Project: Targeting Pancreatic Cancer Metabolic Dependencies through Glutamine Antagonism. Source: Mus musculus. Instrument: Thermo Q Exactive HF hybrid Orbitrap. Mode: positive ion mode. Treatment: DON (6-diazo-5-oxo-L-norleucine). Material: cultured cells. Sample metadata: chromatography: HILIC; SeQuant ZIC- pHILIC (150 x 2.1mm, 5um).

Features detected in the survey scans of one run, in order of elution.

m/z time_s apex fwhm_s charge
380.857 809 4.7e4 30 -
121.995 809 4.3e4 8 -
151.061 809 3.4e4 142 -
261.036 810 1.4e5 13 -
948.211 810 5.8e4 56 1
278.909 813 1.1e5 26 -
268.102 813 9.7e4 16 -
198.097 813 9.6e4 14 -
237.015 813 5.4e4 14 -
78.080 813 3.9e4 16 -
219.005 814 1.7e5 14 1
313.029 814 7.3e4 14 -
273.036 814 6.8e4 18 -
122.018 814 6.4e4 17 -
316.894 814 5.7e4 30 -
948.712 814 4.4e4 30 -
78.091 814 4.3e4 10 -
171.005 814 3.9e4 14 -
78.103 814 3.9e4 6 -
212.829 814 3.5e4 28 -
948.964 814 3.3e4 42 -
113.108 816 4.6e4 114 -
212.151 818 1.2e5 24 -
198.944 818 3.1e4 33 -
97.029 819 9.6e4 8 -
78.103 820 4.7e4 7 -
78.092 820 4.6e4 19 -
122.041 820 4.5e4 18 -
213.042 820 3.2e4 38 -
205.082 821 1.3e5 13 -
103.956 821 1.2e5 113 -
212.039 821 1.1e5 9 -
948.462 821 5.1e4 23 -
121.996 823 4.5e4 19 -
78.080 823 4.2e4 5 -
212.208 823 3.6e4 19 -
122.020 824 3.3e4 14 -
502.984 826 4.4e4 17 -
78.104 826 4.3e4 13 -
121.997 826 4.1e4 6 -
488.083 826 3.1e4 41 -
589.042 827 2.4e5 17 1
426.990 827 1.4e5 19 1
122.019 827 6.6e4 9 -
809.008 827 4.4e4 13 -
78.092 827 3.9e4 10 -
762.590 827 3.8e4 33 -
665.037 827 3.5e4 15 -
212.039 828 1.1e5 20 -
212.152 828 8.3e4 12 -
239.139 828 6.4e4 166 -
228.196 828 6.2e4 97 -
78.103 828 4.5e4 6 -
274.971 828 3.0e4 19 -
168.069 829 1.2e5 127 -
567.060 829 5.6e4 14 -
611.024 829 4.3e4 19 -
329.076 829 4.3e4 13 -
122.021 831 6.3e4 6 -
122.042 831 4.5e4 19 -
121.999 831 4.4e4 13 -
78.105 831 4.3e4 14 -
78.082 831 4.2e4 9 -
211.154 831 3.0e4 32 -
464.975 832 3.6e4 17 -
78.093 833 3.9e4 10 -
147.984 836 6.7e4 140 -
348.069 836 6.6e4 19 -
193.134 837 4.1e4 99 -
171.138 837 3.0e4 41 -
152.057 838 1.7e5 15 -
191.066 838 1.2e5 11 -
122.022 838 4.4e4 9 -
122.018 842 5.1e4 5 -
78.081 842 3.8e4 5 -
412.050 843 1.2e5 17 1
438.987 843 3.9e4 20 -
386.046 843 3.3e4 14 -
377.014 843 2.9e4 20 -
158.027 845 4.0e4 13 -
78.093 847 3.4e4 32 -
212.150 849 8.4e4 5 -
109.029 849 8.4e4 13 -
78.081 849 3.7e4 14 -
261.037 850 2.3e5 15 -
278.063 850 6.6e4 15 -
360.995 850 3.8e4 14 -
140.011 851 8.3e4 17 -
122.020 851 5.3e4 25 -
298.992 851 4.4e4 13 -
521.065 851 3.8e4 12 -
122.042 851 3.6e4 26 -
78.081 851 3.5e4 16 -
258.662 851 3.0e4 20 -
212.040 852 9.6e4 7 -
212.152 852 7.8e4 11 -
305.000 852 5.6e4 16 -
274.014 852 5.0e4 22 -
278.021 852 3.5e4 22 -
494.105 852 3.3e4 12 -
